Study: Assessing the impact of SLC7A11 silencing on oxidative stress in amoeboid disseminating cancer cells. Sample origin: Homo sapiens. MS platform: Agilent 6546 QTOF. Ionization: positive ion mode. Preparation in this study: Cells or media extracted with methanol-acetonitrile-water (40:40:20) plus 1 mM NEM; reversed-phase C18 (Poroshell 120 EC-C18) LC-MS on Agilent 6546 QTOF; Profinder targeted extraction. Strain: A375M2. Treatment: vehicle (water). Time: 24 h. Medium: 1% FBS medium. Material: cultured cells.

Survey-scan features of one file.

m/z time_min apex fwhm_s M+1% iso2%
209.153 18.23 5.7e3 5 - -
383.123 18.24 6.9e3 4 - -
365.113 18.24 6.4e3 6 - -
856.502 18.24 6.2e3 14 - -
312.361 18.26 8.3e3 4 - -
546.265 18.26 5.7e3 4 - -
327.006 18.28 2.9e4 8 13 46
343.001 18.28 8.5e3 6 - -
337.103 18.29 3.7e4 7 22 -
719.969 18.29 6.5e3 12 - -
355.084 18.31 1.1e4 5 - -
523.213 18.31 9.8e3 8 - -
729.385 18.31 8.5e3 7 - -
502.290 18.31 7.1e3 5 - -
524.272 18.31 6.7e3 4 - -
874.052 18.31 5.7e3 12 - -
323.158 18.33 1.8e4 6 - -
119.085 18.33 1.6e4 7 - -
167.069 18.33 1.2e4 7 - -
446.236 18.33 9.9e3 8 36 -
722.440 18.33 9.3e3 10 - -
483.197 18.33 7.1e3 10 - -
818.355 18.34 7.6e3 5 50 -
599.235 18.36 1.2e4 5 - -
453.370 18.36 5.9e3 9 - -
661.272 18.38 7.7e3 6 - -
876.541 18.38 5.5e3 12 - -
205.158 18.39 1.2e4 9 - -
577.343 18.39 6.0e3 31 - -
407.166 18.41 1.7e4 5 28 -
673.207 18.41 1.2e4 6 - -
678.915 18.41 6.2e3 12 - -
856.494 18.43 9.7e3 21 - -
873.560 18.43 9.6e3 9 - -
548.271 18.43 6.6e3 5 - -
895.566 18.43 5.5e3 27 79 -
873.552 18.44 9.2e3 30 - -
526.291 18.44 8.3e3 7 - -
591.685 18.44 6.8e3 29 - -
747.433 18.44 6.5e3 14 - -
604.707 18.44 6.0e3 25 - -
754.918 18.44 5.7e3 29 - -
851.540 18.46 1.6e4 27 43 -
389.170 18.46 9.8e3 5 - -
590.365 18.46 8.1e3 44 - -
813.472 18.46 7.8e3 30 52 -
286.309 18.46 7.6e3 6 - -
315.155 18.46 7.5e3 5 - -
312.361 18.48 3.6e4 5 25 -
365.191 18.48 1.5e4 5 21 46
388.378 18.48 6.9e3 6 - -
321.239 18.48 6.7e3 38 - -
832.506 18.49 1.7e4 30 24 -
854.017 18.49 1.4e4 30 78 -
810.994 18.49 1.1e4 32 - -
876.029 18.49 8.2e3 22 87 -
577.009 18.49 7.1e3 23 - -
423.197 18.49 7.0e3 13 - -
895.568 18.49 6.6e3 11 - -
878.506 18.49 6.5e3 26 - -
372.364 18.51 2.5e4 62 32 -
874.055 18.51 8.0e3 26 71 -
606.361 18.51 5.6e3 22 - -
570.384 18.51 5.5e3 54 - -
309.278 18.53 1.4e4 5 - -
251.236 18.53 1.1e4 29 - -
856.997 18.53 7.7e3 25 63 -
653.358 18.53 6.7e3 5 - -
400.341 18.53 6.3e3 6 - -
605.042 18.53 6.0e3 24 - -
209.152 18.53 5.8e3 8 - -
830.029 18.54 1.6e4 34 66 -
834.984 18.54 1.2e4 28 27 -
381.180 18.54 9.8e3 6 - -
590.032 18.54 8.0e3 27 - -
855.019 18.54 6.9e3 30 - -
562.334 18.54 6.5e3 33 83 -
811.494 18.54 6.1e3 32 - -
835.486 18.54 5.7e3 29 60 -
807.514 18.56 2.5e4 29 77 -
812.470 18.56 1.8e4 27 80 -
372.345 18.56 9.8e3 7 - -
575.356 18.56 9.5e3 20 62 -
397.159 18.56 6.6e3 5 - -
722.442 18.58 2.9e4 32 52 -
809.992 18.58 2.6e4 30 93 -
832.005 18.58 2.0e4 28 51 -
282.278 18.58 8.6e3 19 - -
560.681 18.58 6.5e3 31 - -
223.111 18.58 6.4e3 5 - -
788.481 18.59 2.6e4 28 - -
834.482 18.59 1.2e4 29 - -
676.438 18.59 7.7e3 10 - -
322.178 18.59 7.0e3 4 - -
773.951 18.59 6.0e3 16 - -
785.501 18.61 3.0e4 31 80 -
609.333 18.61 2.2e4 6 38 -
829.527 18.61 1.8e4 30 - -
502.291 18.61 1.7e4 6 28 -
604.377 18.61 1.4e4 5 55 -
524.272 18.61 1.0e4 6 - -
855.026 18.61 7.2e3 20 - -
340.187 18.61 6.8e3 5 - -
546.253 18.61 6.5e3 5 - -
549.310 18.61 6.4e3 31 - -
812.489 18.61 6.3e3 8 - -
787.005 18.61 6.2e3 28 - -
590.319 18.61 6.2e3 5 - -
702.405 18.63 2.4e4 33 77 -
790.456 18.63 2.2e4 27 89 -
852.042 18.63 1.2e4 30 - -
568.337 18.63 7.9e3 8 - -
776.430 18.63 6.8e3 27 - -
481.258 18.63 6.7e3 122 - -
575.360 18.63 5.8e3 13 - -
768.444 18.64 2.6e4 27 70 -
746.932 18.64 2.5e4 31 - -
658.880 18.64 1.1e4 29 - -
1053.387 18.64 1.1e4 6 46 -
184.205 18.64 1.0e4 4 - -
725.429 18.64 8.8e3 8 - -
789.482 18.64 6.2e3 36 - -
767.469 18.64 6.2e3 28 - -
809.019 18.64 6.0e3 23 - -
700.429 18.66 2.7e4 35 - -
495.217 18.66 5.8e3 5 - -
787.979 18.68 3.2e4 28 46 -
353.134 18.68 2.2e4 5 - -
698.452 18.68 1.1e4 33 - -
599.234 18.68 9.9e3 4 - -
561.016 18.68 6.5e3 20 - -
733.548 18.68 6.1e3 26 - -
763.488 18.69 3.6e4 29 36 -
746.431 18.69 2.8e4 32 42 -
724.418 18.69 2.7e4 24 37 -
675.436 18.69 2.2e4 35 - -
810.999 18.69 8.2e3 11 - -
304.312 18.69 5.6e3 9 - -
289.176 18.69 5.6e3 5 - -
677.914 18.71 3.1e4 30 - -
227.199 18.71 1.8e4 37 - -
633.888 18.71 1.6e4 31 68 -
680.894 18.71 1.6e4 30 49 -
359.238 18.71 1.3e4 5 - -
720.465 18.71 1.2e4 36 - -
354.283 18.71 1.2e4 5 - -
754.418 18.71 7.1e3 24 - -
546.006 18.71 6.0e3 20 78 -
732.402 18.71 6.0e3 24 88 -
723.443 18.71 5.6e3 22 - -
741.475 18.73 3.5e4 28 79 -
943.662 18.73 3.0e4 60 - -
572.449 18.73 1.4e4 5 47 -
703.407 18.73 8.6e3 28 - -
742.981 18.73 6.4e3 21 - -
103.075 18.73 6.1e3 4 - -
209.152 18.74 2.8e4 6 19 -
612.376 18.74 6.8e3 27 - -
795.962 18.74 6.2e3 20 - -
763.990 18.76 2.5e4 30 50 -
724.919 18.76 2.0e4 32 23 -
653.423 18.76 1.8e4 33 - -
658.379 18.76 1.7e4 30 35 -
656.403 18.76 1.7e4 30 44 -
786.504 18.76 1.1e4 32 - -
690.495 18.76 6.4e3 5 - -
614.854 18.76 6.1e3 28 54 -
699.927 18.78 3.3e4 33 36 -
719.462 18.78 3.1e4 34 85 -
697.951 18.78 2.0e4 36 - -
322.179 18.78 9.5e3 6 - -
333.314 18.78 6.2e3 49 - -
416.371 18.79 2.0e4 7 30 -
675.938 18.79 1.8e4 34 45 -
742.478 18.79 1.4e4 35 - -
205.158 18.79 1.4e4 9 - -
527.254 18.79 1.4e4 5 38 -
226.950 18.79 1.2e4 117 - -
1244.786 18.79 7.5e3 30 - -
609.395 18.79 7.2e3 20 - -
571.374 18.79 6.4e3 12 - -
710.391 18.79 6.1e3 30 - -
680.392 18.81 2.5e4 25 - -
928.671 18.81 2.4e4 57 40 17
655.901 18.81 2.0e4 31 37 -
678.416 18.81 1.9e4 33 53 -
944.665 18.81 1.8e4 58 45 18
544.337 18.81 9.3e3 8 46 -
566.319 18.81 7.6e3 6 - -
1332.838 18.81 6.2e3 21 72 -
589.861 18.81 6.1e3 21 - -
819.513 18.83 2.0e4 41 58 27
104.106 18.83 9.0e3 18 - -
636.867 18.83 8.2e3 37 - -
614.352 18.83 6.9e3 35 - -
646.470 18.83 6.9e3 6 - -
299.218 18.83 6.6e3 5 - -
387.269 18.83 5.5e3 6 - -
697.449 18.84 3.4e4 33 - -
751.939 18.84 5.5e3 36 - -
